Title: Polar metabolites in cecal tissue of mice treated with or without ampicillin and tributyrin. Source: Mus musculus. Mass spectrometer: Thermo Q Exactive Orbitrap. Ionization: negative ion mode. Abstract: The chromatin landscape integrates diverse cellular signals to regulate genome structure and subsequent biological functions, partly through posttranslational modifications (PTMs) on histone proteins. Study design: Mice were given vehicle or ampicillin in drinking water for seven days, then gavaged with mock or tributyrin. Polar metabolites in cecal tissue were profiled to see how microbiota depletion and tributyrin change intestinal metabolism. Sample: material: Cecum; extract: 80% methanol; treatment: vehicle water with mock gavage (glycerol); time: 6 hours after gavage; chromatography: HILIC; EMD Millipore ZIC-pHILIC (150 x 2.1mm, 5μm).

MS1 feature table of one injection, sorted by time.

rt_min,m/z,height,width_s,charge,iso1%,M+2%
13.04,136.052,6.5e4,11,-,-,-
13.04,121.052,6.5e4,7,-,-,-
13.04,189.040,6.4e4,17,-,-,-
13.04,134.036,6.0e4,11,-,-,-
13.04,118.041,4.8e4,7,-,-,-
13.04,213.017,4.4e4,11,-,-,-
13.05,644.268,4.7e5,15,1,23,5
13.05,690.274,6.3e4,13,1,22,-
13.07,72.998,2.1e5,20,-,-,-
13.07,310.126,1.5e5,20,-,-,-
13.07,245.043,1.3e5,13,-,-,-
13.07,230.020,1.0e5,17,-,-,-
13.07,254.034,9.9e4,15,-,-,-
13.07,256.096,7.0e4,17,-,-,-
13.07,237.061,5.4e4,15,-,-,-
13.07,251.077,5.1e4,17,-,-,-
13.08,784.151,3.4e5,17,1,33,9
13.08,775.338,2.5e5,15,1,30,8
13.10,170.021,1.5e5,134,-,-,-
13.10,132.067,7.8e4,30,-,-,-
13.10,212.023,6.5e4,15,-,-,-
13.10,169.008,4.3e4,15,-,-,-
13.13,213.007,7.4e4,13,-,-,-
13.13,88.012,5.2e4,9,-,-,-
13.13,203.104,5.0e4,11,-,-,-
13.14,649.305,1.9e5,17,1,25,5
13.14,518.235,8.3e4,15,1,20,4
13.16,131.059,2.2e5,15,-,-,-
13.16,111.009,2.0e5,20,-,-,-
13.16,89.038,1.5e5,17,-,-,-
13.16,209.067,7.1e4,32,-,-,-
13.16,97.028,6.1e4,17,-,-,-
13.16,127.999,5.9e4,36,-,-,-
13.16,98.007,5.1e4,17,-,-,-
13.17,780.374,7.7e4,15,1,31,8
13.19,367.105,2.5e5,15,1,15,-
13.19,125.018,2.1e5,19,-,-,-
13.19,190.072,1.7e5,15,-,-,-
13.19,261.132,1.5e5,15,-,-,-
13.19,117.019,1.4e5,13,-,-,-
